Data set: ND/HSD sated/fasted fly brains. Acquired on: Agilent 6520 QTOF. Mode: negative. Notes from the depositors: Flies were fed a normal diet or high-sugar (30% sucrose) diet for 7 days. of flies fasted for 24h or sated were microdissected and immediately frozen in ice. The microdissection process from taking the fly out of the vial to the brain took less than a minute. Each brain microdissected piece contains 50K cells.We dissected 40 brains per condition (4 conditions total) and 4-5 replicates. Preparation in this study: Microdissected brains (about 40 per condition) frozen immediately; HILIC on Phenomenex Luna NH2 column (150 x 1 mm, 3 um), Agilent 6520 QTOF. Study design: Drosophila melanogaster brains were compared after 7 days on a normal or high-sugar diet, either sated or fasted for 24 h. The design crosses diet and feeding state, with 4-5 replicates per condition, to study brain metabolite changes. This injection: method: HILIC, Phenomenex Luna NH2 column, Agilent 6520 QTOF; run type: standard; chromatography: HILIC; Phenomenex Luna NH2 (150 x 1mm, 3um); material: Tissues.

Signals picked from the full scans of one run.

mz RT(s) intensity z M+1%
371.867 1669 1.0e3 - -
356.846 1669 6.1e2 - -
648.808 1670 5.6e2 - -
285.096 1671 9.8e2 - -
380.972 1671 6.2e2 - -
690.763 1671 5.8e2 - -
330.916 1672 1.3e3 - -
285.100 1672 1.1e3 - -
199.169 1672 8.1e2 - -
211.923 1672 7.0e2 - -
253.023 1673 7.7e2 - -
235.923 1673 5.7e2 - -
198.955 1674 7.9e2 - -
141.015 1675 5.6e2 - -
598.815 1677 5.4e2 - -
358.877 1678 8.5e2 - -
654.741 1678 7.0e2 - -
621.822 1678 5.6e2 - -
726.789 1679 7.1e2 - -
561.819 1679 5.8e2 - -
176.931 1680 9.7e2 - -
459.832 1680 7.2e2 - -
289.911 1680 7.1e2 - -
312.978 1680 7.0e2 - -
597.816 1681 7.6e2 - -
593.780 1681 7.2e2 - -
317.888 1681 5.7e2 - -
434.970 1682 6.8e2 - -
319.886 1682 6.0e2 - -
236.176 1682 5.4e2 - -
397.040 1683 5.9e2 - -
120.039 1684 8.6e2 - -
209.068 1684 7.8e2 - -
614.783 1684 7.0e2 - -
193.057 1685 6.7e2 - -
268.158 1685 5.8e2 - -
330.914 1686 1.0e3 - -
168.962 1686 6.4e2 - -
176.981 1686 6.1e2 - -
233.044 1687 1.2e3 - -
596.800 1687 1.1e3 - -
561.806 1687 8.9e2 - -
173.076 1688 1.1e3 - -
681.784 1688 7.2e2 - -
129.091 1688 5.3e2 - -
673.760 1689 5.9e2 - -
478.835 1690 9.2e2 - -
337.064 1690 7.1e2 - -
291.087 1691 1.2e3 - -
253.022 1691 8.7e2 - -
560.810 1691 8.0e2 - -
581.811 1691 5.8e2 - -
311.907 1692 1.2e3 - -
168.965 1692 7.6e2 - -
192.069 1692 6.0e2 - -
690.767 1692 6.0e2 - -
435.086 1693 1.1e3 - -
956.974 1693 1.1e3 - -
502.834 1693 8.5e2 - -
272.880 1693 7.6e2 - -
270.936 1693 7.5e2 - -
491.804 1693 7.0e2 - -
356.994 1694 1.0e3 - -
597.813 1694 6.5e2 - -
332.908 1695 7.0e2 - -
716.761 1695 6.9e2 - -
492.798 1695 6.5e2 - -
501.838 1696 1.3e3 - -
209.934 1696 1.1e3 - -
655.791 1696 1.1e3 - -
285.100 1696 9.5e2 - -
330.981 1696 5.3e2 - -
330.916 1697 9.7e2 - -
276.932 1697 7.0e2 - -
141.017 1697 5.9e2 - -
366.891 1698 5.4e2 - -
283.267 1699 1.1e3 - -
459.826 1699 7.8e2 - -
706.992 1699 5.9e2 - -
726.797 1699 5.9e2 - -
657.795 1700 1.0e3 - -
374.857 1700 7.0e2 - -
356.845 1700 5.6e2 - -
997.007 1701 7.3e2 - -
173.077 1702 1.1e3 - -
560.805 1702 8.9e2 - -
613.787 1703 8.3e2 - -
176.933 1703 8.3e2 - -
596.801 1703 8.0e2 - -
374.852 1703 6.7e2 - -
364.890 1704 1.3e3 - -
339.898 1704 1.2e3 - -
366.886 1704 7.6e2 - -
726.784 1704 6.3e2 - -
253.020 1706 9.7e2 - -
657.791 1707 9.6e2 - -
417.075 1707 5.8e2 - -
699.791 1707 5.5e2 - -
537.804 1708 1.1e3 - -
560.811 1708 9.7e2 - -
285.051 1708 8.4e2 - -
317.892 1708 5.9e2 - -
682.790 1710 1.1e3 - -
595.787 1710 1.0e3 - -
312.984 1710 7.1e2 - -
177.038 1710 7.0e2 - -
319.892 1710 6.8e2 - -
551.809 1710 6.4e2 - -
597.817 1710 5.7e2 - -
595.777 1711 1.1e3 - -
314.905 1711 9.9e2 - -
690.761 1711 5.5e2 - -
371.869 1712 9.6e2 - -
708.773 1713 6.2e2 - -
417.070 1714 7.0e2 - -
356.848 1714 6.5e2 - -
260.918 1715 9.0e2 - -
209.932 1715 8.3e2 - -
141.017 1715 6.3e2 - -
492.800 1715 5.7e2 - -
581.807 1715 5.6e2 - -
350.108 1715 5.5e2 - -
285.097 1716 9.9e2 - -
379.910 1716 7.3e2 - -
400.863 1716 6.8e2 - -
233.044 1717 1.1e3 - -
275.106 1717 5.3e2 - -
330.912 1718 1.3e3 - -
173.078 1718 1.0e3 - -
212.914 1718 8.7e2 - -
374.852 1718 8.2e2 - -
253.018 1720 8.7e2 - -
459.829 1721 7.5e2 - -
254.905 1721 7.5e2 - -
330.983 1721 6.4e2 - -
196.902 1723 1.2e3 - -
399.861 1723 1.1e3 - -
413.854 1724 1.3e3 - -
177.044 1724 1.1e3 - -
209.070 1724 6.1e2 - -
134.972 1724 6.1e2 - -
293.180 1724 6.0e2 - -
760.764 1724 5.9e2 1 61
621.819 1724 5.2e2 - -
597.811 1724 5.2e2 - -
198.955 1725 6.9e2 - -
397.040 1725 5.4e2 - -
381.904 1725 5.4e2 - -
276.877 1725 5.3e2 - -
287.912 1726 1.3e3 - -
276.927 1726 7.1e2 - -
984.001 1726 7.0e2 - -
551.819 1726 6.7e2 - -
317.890 1726 6.0e2 - -
176.933 1727 8.0e2 - -
432.830 1727 7.3e2 - -
272.882 1728 1.1e3 - -
312.983 1728 7.4e2 - -
209.073 1728 6.6e2 - -
581.817 1728 5.4e2 - -
364.889 1729 1.3e3 - -
285.097 1729 1.1e3 - -
734.767 1729 7.4e2 - -
374.858 1729 6.1e2 - -
706.994 1729 5.3e2 - -
195.033 1730 7.3e2 - -
275.879 1730 7.0e2 - -
332.913 1730 5.4e2 - -
254.909 1731 8.8e2 - -
379.905 1731 7.4e2 - -
538.802 1731 6.3e2 - -
330.916 1732 9.0e2 - -
196.908 1732 8.7e2 - -
596.805 1733 1.1e3 - -
807.988 1733 6.8e2 - -
640.779 1734 7.3e2 - -
209.935 1734 7.1e2 - -
434.098 1734 5.9e2 - -
436.088 1734 5.4e2 - -
319.891 1734 5.4e2 - -
577.816 1735 1.3e3 - -
193.056 1735 8.8e2 - -
168.963 1735 6.5e2 - -
283.264 1736 1.2e3 - -
138.934 1736 9.1e2 - -
253.024 1736 7.8e2 - -
272.879 1736 6.2e2 - -
205.160 1736 6.2e2 - -
690.766 1736 5.5e2 - -
593.780 1736 5.5e2 - -
502.838 1737 7.7e2 - -
227.204 1737 6.8e2 - -
494.952 1737 5.9e2 - -
434.974 1738 8.0e2 - -
621.824 1738 5.6e2 - -
605.996 1738 5.5e2 - -
681.797 1738 5.2e2 - -
260.919 1739 1.0e3 - -
212.918 1739 6.1e2 - -
173.077 1741 1.0e3 - -
339.897 1741 8.9e2 - -
356.994 1742 1.1e3 - -
313.906 1742 8.3e2 - -
640.785 1742 6.4e2 - -
521.846 1742 5.9e2 - -
293.177 1743 8.7e2 - -
434.969 1743 7.4e2 - -
682.790 1744 9.1e2 - -
459.833 1744 6.7e2 - -
236.172 1744 6.4e2 - -
431.835 1745 8.9e2 - -
176.929 1745 8.4e2 - -
199.170 1745 8.4e2 - -
94.981 1745 6.3e2 - -
289.911 1745 6.3e2 - -
459.828 1745 5.7e2 - -
441.871 1746 1.1e3 - -
233.043 1747 1.0e3 - -
212.915 1747 8.0e2 - -
254.907 1747 5.9e2 - -
354.855 1748 1.1e3 - -
366.884 1748 5.4e2 - -
478.840 1749 7.4e2 - -
116.997 1749 6.7e2 - -
432.831 1749 5.4e2 - -
275.876 1749 5.3e2 - -
399.863 1750 1.1e3 - -
983.998 1750 7.6e2 - -
708.774 1750 6.3e2 1 51
1031.982 1750 6.3e2 - -
537.806 1751 9.7e2 - -
372.867 1752 7.6e2 - -
379.909 1753 8.5e2 - -
254.903 1753 6.6e2 - -
613.792 1753 6.1e2 - -
356.847 1753 5.6e2 - -
561.812 1753 5.3e2 - -
196.904 1754 1.0e3 - -
442.869 1754 9.5e2 - -
658.794 1754 6.5e2 - -
640.779 1754 6.4e2 - -
176.979 1754 5.9e2 - -
1042.042 1754 5.8e2 - -
400.858 1754 5.7e2 - -
289.906 1754 5.4e2 - -
285.099 1756 1.2e3 - -
235.180 1756 1.2e3 - -
760.771 1756 7.2e2 - -
691.980 1756 6.8e2 - -
227.201 1757 9.0e2 - -
129.093 1757 7.5e2 - -
605.995 1757 5.4e2 - -
366.886 1757 5.4e2 - -
319.888 1757 5.4e2 - -
268.155 1757 5.3e2 - -
581.812 1757 5.2e2 - -
434.972 1758 9.9e2 - -
358.879 1759 1.1e3 - -
254.909 1759 8.7e2 - -
116.997 1759 6.4e2 - -
293.180 1760 7.0e2 - -
807.989 1760 6.1e2 - -
314.904 1761 1.2e3 - -
1030.014 1761 8.9e2 - -
417.074 1761 8.8e2 - -
621.824 1761 5.8e2 - -
313.907 1762 7.0e2 - -
134.974 1762 7.0e2 - -
596.802 1763 1.0e3 - -
681.795 1763 6.3e2 - -
120.038 1764 1.1e3 - -
1015.983 1764 7.1e2 - -
317.893 1764 6.4e2 - -
426.081 1764 5.4e2 - -
374.857 1765 7.3e2 - -
551.815 1765 6.8e2 - -
434.968 1765 6.4e2 - -
193.054 1766 1.0e3 - -
212.912 1766 8.8e2 - -
266.149 1766 6.3e2 - -
448.986 1766 5.8e2 - -
314.900 1767 8.2e2 - -
622.817 1767 6.8e2 1 62
337.063 1767 5.5e2 - -
544.847 1767 5.4e2 - -
330.916 1768 9.6e2 - -
152.929 1768 8.3e2 - -
138.940 1768 7.0e2 - -
256.239 1768 5.9e2 - -
330.849 1769 7.0e2 - -
285.047 1770 1.3e3 - -
152.931 1770 1.0e3 - -
358.875 1770 8.4e2 - -
371.869 1770 8.1e2 - -
502.835 1770 6.6e2 - -
681.788 1770 5.2e2 - -
233.045 1771 9.6e2 - -
364.892 1771 9.0e2 - -
275.107 1772 6.5e2 - -
655.794 1773 8.1e2 - -
416.873 1774 1.3e3 - -
285.049 1774 1.2e3 - -
426.075 1774 5.7e2 - -
364.889 1775 1.3e3 - -
253.020 1775 9.3e2 - -
490.800 1776 8.9e2 - -
580.814 1777 1.3e3 - -
380.968 1777 5.8e2 - -
559.805 1777 5.7e2 - -
356.850 1778 6.1e2 - -
192.071 1778 5.3e2 - -
311.904 1780 1.2e3 - -
177.039 1780 1.0e3 - -
209.067 1780 8.0e2 - -
434.975 1780 7.1e2 - -
314.899 1781 9.8e2 - -
596.814 1782 9.5e2 - -
366.885 1782 6.4e2 - -
613.786 1782 5.6e2 - -
233.047 1784 7.9e2 - -
538.946 1785 5.3e2 - -
283.264 1786 1.3e3 - -
287.910 1786 8.7e2 - -
374.853 1786 8.3e2 - -
209.936 1787 8.1e2 - -
560.800 1788 5.3e2 - -
311.907 1789 1.3e3 - -
997.014 1789 9.8e2 - -
516.806 1789 6.7e2 - -
734.769 1789 6.2e2 1 54
581.817 1789 5.7e2 - -
272.878 1791 8.5e2 - -
682.785 1791 7.8e2 - -
256.236 1791 5.8e2 - -
502.834 1791 5.8e2 - -
353.859 1792 7.4e2 - -
117.000 1792 6.7e2 - -
1030.017 1793 1.0e3 - -
212.914 1793 8.0e2 - -
807.990 1793 7.2e2 - -
129.091 1793 6.3e2 - -
235.182 1794 1.3e3 - -
143.108 1794 1.2e3 - -
399.863 1794 1.1e3 - -
330.918 1794 1.0e3 - -
339.897 1794 9.8e2 - -
293.176 1794 7.9e2 - -
247.049 1794 7.2e2 - -
614.789 1794 5.7e2 - -
553.819 1796 8.5e2 - -
276.929 1796 7.0e2 - -
340.890 1796 5.3e2 - -
1042.037 1796 5.3e2 - -
314.902 1797 1.1e3 - -
537.807 1797 6.4e2 - -
177.041 1798 1.2e3 - -
233.044 1798 9.2e2 - -
254.907 1798 7.3e2 - -
209.933 1798 6.5e2 - -
138.936 1799 9.3e2 - -
431.830 1799 5.9e2 - -
1030.011 1800 9.8e2 - -
176.929 1801 1.1e3 - -
253.020 1801 9.0e2 - -
366.886 1801 5.7e2 - -
494.955 1801 5.6e2 - -
612.784 1802 1.2e3 - -
516.796 1802 8.5e2 - -
313.907 1802 5.8e2 - -
380.905 1804 1.3e3 - -
283.267 1804 9.9e2 - -
233.047 1804 9.7e2 - -
168.963 1804 7.8e2 - -
630.797 1804 5.7e2 - -
354.853 1805 8.3e2 - -
287.910 1806 1.1e3 - -
501.839 1806 9.6e2 - -
260.919 1806 9.4e2 - -
293.178 1806 7.8e2 - -
289.907 1806 5.4e2 - -
311.904 1807 9.3e2 - -
417.075 1808 6.3e2 - -
554.812 1808 5.9e2 - -
314.905 1809 1.1e3 - -
233.044 1809 8.7e2 - -
553.814 1809 7.7e2 - -
379.909 1809 7.1e2 - -
176.933 1809 6.9e2 - -
622.821 1810 7.5e2 - -
356.848 1810 5.8e2 - -
538.946 1810 5.3e2 - -
551.819 1811 6.8e2 - -
417.069 1811 5.6e2 - -
1042.040 1811 5.6e2 - -
141.016 1811 5.5e2 - -
276.931 1812 5.4e2 - -
268.153 1812 5.4e2 - -
235.182 1813 1.3e3 - -
416.873 1813 1.2e3 - -
253.023 1813 1.0e3 - -
